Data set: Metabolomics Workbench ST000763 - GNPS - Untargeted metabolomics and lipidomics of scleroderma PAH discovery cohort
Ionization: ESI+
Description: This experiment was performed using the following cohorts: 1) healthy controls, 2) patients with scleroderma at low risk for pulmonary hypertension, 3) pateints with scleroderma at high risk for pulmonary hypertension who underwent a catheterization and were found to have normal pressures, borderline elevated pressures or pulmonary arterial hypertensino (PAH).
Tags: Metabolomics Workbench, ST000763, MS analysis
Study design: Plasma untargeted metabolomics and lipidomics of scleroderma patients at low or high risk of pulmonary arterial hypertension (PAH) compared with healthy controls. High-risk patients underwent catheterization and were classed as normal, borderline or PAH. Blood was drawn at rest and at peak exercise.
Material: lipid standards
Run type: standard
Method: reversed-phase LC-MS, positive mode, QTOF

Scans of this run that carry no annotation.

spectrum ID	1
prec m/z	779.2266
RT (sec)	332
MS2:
281.0486=4
282.0527=5
342.0189=5
343.0165=3
355.0723=6
356.0690=8
357.0673=12
358.0711=7
371.1018=8
372.1016=10
373.0984=10
374.0980=7
430.0884=4
431.0865=5
432.0917=6
446.1208=6
447.1177=6
448.1131=6
505.1044=4
506.1077=5
744.1905=12
779.2303=100

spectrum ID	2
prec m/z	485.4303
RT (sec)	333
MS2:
59.0636=30
88.1161=4
102.1298=1
230.2452=1
240.2349=5
365.1437=1
397.2953=2
440.4038=4
475.2249=2
485.4294=100

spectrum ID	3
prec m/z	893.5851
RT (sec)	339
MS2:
327.2920=4
328.2994=3
613.5158=8
614.5200=53
615.5219=44
616.5259=100
876.5488=35
893.5844=44

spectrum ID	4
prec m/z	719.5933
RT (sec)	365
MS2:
184.0731=40
185.0760=15
186.0775=6
701.5851=2
719.5950=100

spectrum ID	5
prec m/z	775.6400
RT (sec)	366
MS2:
184.0730=24
717.5893=100
775.6410=15

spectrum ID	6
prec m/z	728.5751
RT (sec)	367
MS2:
184.0725=30
516.5168=3
556.5079=23
680.5024=40
717.5869=100
718.6067=5
728.5805=18

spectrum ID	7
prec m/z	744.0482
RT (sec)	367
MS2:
264.2699=1
294.2793=1
468.2805=3
477.2962=6
477.3253=1
516.5125=5
516.5396=2
534.5248=9
535.5240=1
705.5110=1
711.4365=5
714.5118=6
741.7020=7
744.0529=100

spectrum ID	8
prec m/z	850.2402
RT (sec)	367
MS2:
207.0351=3
221.0843=2
223.0638=3
266.9995=5
281.0525=12
297.0801=3
341.0179=10
355.0705=51
371.1000=30
415.0298=3
429.0889=17
445.1173=20
503.1107=6
519.1316=2
577.1244=4
815.2107=17
850.2516=100

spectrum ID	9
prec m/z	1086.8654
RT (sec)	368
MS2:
184.0722=15
556.5093=4
680.4991=12
717.5875=100
718.5905=8
739.5685=64
740.5774=6
1086.8693=50

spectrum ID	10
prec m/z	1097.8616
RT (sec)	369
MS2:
556.5076=6
680.4992=21
739.5728=100
740.5770=6
1097.8644=48

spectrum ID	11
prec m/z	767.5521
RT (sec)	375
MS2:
579.5286=4
580.5374=37
581.5414=26
582.5427=100
767.5510=81

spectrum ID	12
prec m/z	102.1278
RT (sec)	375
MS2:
58.0683=3
60.0479=46
60.0843=22
74.0988=3
102.1296=100

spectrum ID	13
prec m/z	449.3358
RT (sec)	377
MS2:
59.0632=69
449.3386=100

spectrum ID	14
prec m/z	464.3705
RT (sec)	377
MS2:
74.0975=37
381.2150=7
391.2814=15
464.3688=100

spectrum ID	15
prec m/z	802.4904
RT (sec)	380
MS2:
223.9683=4
445.2014=13
463.2095=2
532.2335=19
579.5302=2
715.4581=38
802.4947=100

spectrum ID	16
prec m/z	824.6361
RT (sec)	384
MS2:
74.0984=5
327.2898=1
554.2137=2
579.5343=25
580.5457=1
807.4860=1
824.6345=100

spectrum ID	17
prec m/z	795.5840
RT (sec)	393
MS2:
579.5345=100
778.5576=18

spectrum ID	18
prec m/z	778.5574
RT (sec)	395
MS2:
579.5347=100
593.5491=26
778.5594=70

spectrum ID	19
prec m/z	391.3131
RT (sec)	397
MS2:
149.0238=100
167.0342=12
279.1592=7

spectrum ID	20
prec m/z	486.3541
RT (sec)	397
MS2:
88.1133=45
399.2496=10
425.9910=3
451.3310=8
486.3492=100

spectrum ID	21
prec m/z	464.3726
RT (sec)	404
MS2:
74.0986=78
171.1395=5
294.1611=6
343.0140=7
377.2654=5
404.2350=5
446.2770=6
447.1108=8
464.3694=100

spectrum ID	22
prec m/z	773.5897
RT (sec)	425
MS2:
184.0736=20
601.5084=9
725.5018=13
762.5950=100
763.5981=11
773.5873=15

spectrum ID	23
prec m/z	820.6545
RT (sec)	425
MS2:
184.0732=12
762.5977=100
820.6520=19

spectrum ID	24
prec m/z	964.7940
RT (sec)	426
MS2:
413.2668=19
574.5151=100
964.7910=41

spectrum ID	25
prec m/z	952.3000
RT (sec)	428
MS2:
334.2400=2
492.3434=19
541.4114=8
604.4924=4
676.5364=58
677.0519=7
762.5864=2
785.5795=2
860.7177=4
860.7401=27
952.3013=100

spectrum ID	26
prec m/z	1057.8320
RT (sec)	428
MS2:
492.3441=13
579.5314=3
646.9540=4
781.5730=44
782.0764=79
782.5718=8
785.5871=2
1057.8379=100

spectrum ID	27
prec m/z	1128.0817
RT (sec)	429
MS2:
574.5173=56
575.5211=100
576.5237=55

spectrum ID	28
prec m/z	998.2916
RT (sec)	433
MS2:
147.0649=1
207.0302=1
221.0874=1
223.0618=1
266.9935=2
281.0530=6
297.0790=1
341.0197=7
355.0698=18
371.0994=18
429.0885=13
445.1228=13
503.1091=8
519.1287=2
579.5341=8
593.1755=1
963.2467=13
998.2850=100

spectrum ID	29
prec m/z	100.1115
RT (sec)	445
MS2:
53.0439=9
55.0579=83
58.0728=4
83.0875=61
100.1142=100

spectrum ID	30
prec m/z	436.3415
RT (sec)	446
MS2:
71.0892=3
113.1356=2
149.0242=59
167.0370=11
279.1582=20
391.2855=57
419.3037=12
436.3374=100

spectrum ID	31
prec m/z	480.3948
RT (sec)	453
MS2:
88.1124=100
89.1159=36
372.9651=13
393.2447=3
480.3975=92

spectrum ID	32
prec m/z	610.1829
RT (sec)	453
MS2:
221.0798=7
266.9967=14
281.0503=9
326.9464=4
355.0697=39
400.9804=3
415.0295=3
577.1155=5
610.1815=100

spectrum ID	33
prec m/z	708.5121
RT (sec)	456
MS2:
439.2016=3
495.2650=15
551.3278=20
607.3897=30
663.4514=61
708.5073=100

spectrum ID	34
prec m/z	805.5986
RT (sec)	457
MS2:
143.1537=100
413.2642=19
414.2671=24
415.2720=18
743.4564=15
745.4764=6
745.5172=4
805.5961=79

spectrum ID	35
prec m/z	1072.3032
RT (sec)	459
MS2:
207.0339=1
221.0720=1
223.0655=2
266.9955=1
281.0504=3
297.0824=1
341.0201=3
355.0719=10
371.1012=13
429.0899=9
445.1234=11
503.0847=1
503.1064=3
519.1295=2
577.1403=1
664.4409=1
799.1793=1
1012.3974=2
1037.2628=12
1072.3032=100

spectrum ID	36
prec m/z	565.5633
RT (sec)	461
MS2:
175.1199=2
193.0013=2
281.2946=7
282.2804=29
299.3096=9
309.3162=2
309.3308=7
310.3098=30
327.3336=6
327.3502=3
361.1938=1
362.1831=5
548.3426=2
548.3914=9
565.5667=100

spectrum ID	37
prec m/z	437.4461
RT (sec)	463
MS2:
88.1137=32
149.0227=51
150.0248=31
167.0330=16
168.0368=17
279.1618=21
280.1584=12
350.3425=5
391.2939=6
392.2903=100

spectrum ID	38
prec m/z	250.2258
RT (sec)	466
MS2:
59.0669=4
84.0809=3
123.0784=8
124.0872=56
149.0659=8
166.0978=3
166.1359=80
167.1500=7
208.1809=83
209.0405=3
250.2289=100

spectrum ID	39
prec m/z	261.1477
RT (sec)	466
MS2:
98.9770=100
99.9810=47
111.0903=5
140.0023=23
140.9661=3
141.0042=35
141.0408=26
158.9958=11
160.0029=27
160.0379=26
180.9810=10
200.0580=25
200.9415=18
201.0076=14
201.0614=70

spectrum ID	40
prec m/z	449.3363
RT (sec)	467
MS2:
59.0634=64
449.3363=100

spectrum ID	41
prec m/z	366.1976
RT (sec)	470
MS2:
88.1135=31
201.0463=11
223.1108=4
279.0928=100
282.1783=3
366.1977=30

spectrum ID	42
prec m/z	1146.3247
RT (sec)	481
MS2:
221.0846=1
266.9980=1
281.0511=3
297.0814=1
341.0175=4
355.0699=13
371.1016=12
415.0365=1
429.0889=10
445.1197=8
503.1081=3
519.1387=2
577.1219=1
889.2247=1
1095.2546=1
1111.2882=11
1146.3242=100

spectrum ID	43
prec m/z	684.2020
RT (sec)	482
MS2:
147.0654=2
207.0317=3
221.0835=5
266.9989=2
281.0513=3
295.1028=1
341.0169=20
355.0701=11
400.9858=2
429.0879=29
489.0573=1
684.2017=100

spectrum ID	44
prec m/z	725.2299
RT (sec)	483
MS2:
59.0627=13
335.1189=6
335.1339=7
413.2695=7
546.8920=3
559.0125=3
664.9470=4
665.2164=2
665.4619=7
694.1590=2
725.2282=100

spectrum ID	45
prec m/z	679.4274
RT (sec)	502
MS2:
399.1159=7
455.1700=4
455.1883=7
511.2415=75
567.3016=27
579.5337=4
581.5334=11
619.5455=4
623.3686=30
679.4220=100

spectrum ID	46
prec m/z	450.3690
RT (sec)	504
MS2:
59.0634=100
60.0646=11
60.0860=8
88.1135=10
102.1284=4
149.0232=8
367.2129=6
367.2237=4
433.3199=4

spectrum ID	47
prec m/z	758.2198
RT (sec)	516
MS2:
147.0662=1
207.0318=1
221.0852=3
267.0005=1
281.0521=16
295.1018=1
326.9627=2
341.0193=7
355.0708=4
415.0344=4
429.0892=9
503.1087=11
741.2031=1
758.2212=100

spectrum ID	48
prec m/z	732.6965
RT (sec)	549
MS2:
88.1133=14
547.3320=1
732.6959=100

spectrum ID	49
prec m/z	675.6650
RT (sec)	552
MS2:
360.3516=32
640.6273=100
642.6657=15
658.6390=5
675.6642=8

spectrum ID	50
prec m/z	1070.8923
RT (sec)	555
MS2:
413.2668=93
680.6196=100
1070.8944=87

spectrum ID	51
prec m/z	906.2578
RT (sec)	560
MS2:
147.0657=1
207.0329=1
221.0847=3
266.9990=1
281.0515=4
295.1017=1
341.0180=5
355.0698=12
369.1212=1
400.9863=1
415.0365=1
429.0890=18
489.0556=1
503.1082=2
651.1414=1
889.2357=1
906.2602=100

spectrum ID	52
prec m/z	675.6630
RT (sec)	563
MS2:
360.3519=16
640.6282=100
675.6654=10

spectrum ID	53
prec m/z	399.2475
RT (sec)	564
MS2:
59.0613=4
88.1122=15
101.0973=5
102.1296=4
180.9794=5
199.0729=26
234.9037=6
255.1194=3
256.9595=8
256.9728=9
274.9784=3
278.9889=3
279.0446=3
279.0729=4
299.1599=20
312.1927=3
338.9714=100
339.0154=11
339.0569=4
339.1531=8
362.9059=13
380.9330=8

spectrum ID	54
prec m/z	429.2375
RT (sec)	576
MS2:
88.1137=23
89.1158=4
102.1282=16
103.1358=2
194.9113=4
248.8943=3
324.9818=4
368.9277=3
371.1608=6
385.0154=3
429.2415=100

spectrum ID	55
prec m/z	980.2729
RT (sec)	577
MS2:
147.0665=1
207.0325=1
221.0835=3
281.0502=7
291.2309=1
295.1014=1
341.0178=4
355.0688=7
369.1219=1
415.0355=2
429.0879=12
503.1051=9
655.4937=2
963.2430=2
963.7270=19
980.2756=100

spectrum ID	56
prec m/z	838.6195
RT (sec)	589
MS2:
521.2569=3
533.7504=2
761.5048=38
773.5406=27
791.5528=22
803.5911=3
821.5983=3
838.6237=100

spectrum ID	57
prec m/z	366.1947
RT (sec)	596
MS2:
88.1139=41
107.9718=3
201.0431=14
223.1092=6
278.9034=3
279.0938=100
279.1781=4
305.9402=4
305.9723=4
314.9209=4
331.9586=6

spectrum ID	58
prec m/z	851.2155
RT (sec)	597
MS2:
295.0650=5
546.7411=5
546.7651=14
547.7640=30
548.3527=5
548.7744=16
549.7825=6
610.8664=11
610.8895=5
611.8723=8
612.8825=6
764.5756=3
764.6133=7
786.6312=3
799.6172=7
800.6318=19
815.6645=16
816.6674=26
833.0652=3
833.6727=5
834.6565=3
851.2245=100

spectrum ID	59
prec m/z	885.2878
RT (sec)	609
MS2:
579.8216=3
580.8279=43
581.8337=25
582.8365=2
611.8790=2
612.8844=24
613.8909=12
885.2864=100

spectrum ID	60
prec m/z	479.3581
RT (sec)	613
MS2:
88.1134=100
89.1166=22

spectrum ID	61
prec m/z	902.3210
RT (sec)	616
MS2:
596.8570=5
597.8637=62
598.8668=6
612.8859=3
613.8922=35
614.8963=3
902.3237=100

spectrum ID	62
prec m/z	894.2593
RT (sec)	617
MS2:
323.1026=23
576.3926=23
577.3907=23
589.8185=46
590.8188=53
591.8289=66
592.8290=71
593.8468=44
594.8475=48
595.8511=25
605.8395=28
606.8508=42
607.8497=39
608.8639=23
609.8512=64
610.8666=27
611.8726=28
828.6615=68
829.6641=86
834.4274=25
858.7009=34
859.7120=100

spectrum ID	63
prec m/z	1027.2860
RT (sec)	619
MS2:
223.0641=3
266.9980=5
281.0508=11
297.0861=4
341.0154=9
342.0171=3
355.0703=28
356.0699=9
371.1011=25
372.1036=10
373.0966=4
429.0880=13
430.0923=6
445.1183=18
446.1248=6
503.1112=6
907.2295=2
917.2601=3
964.2964=3
966.9938=3
997.7870=3
1027.2911=100
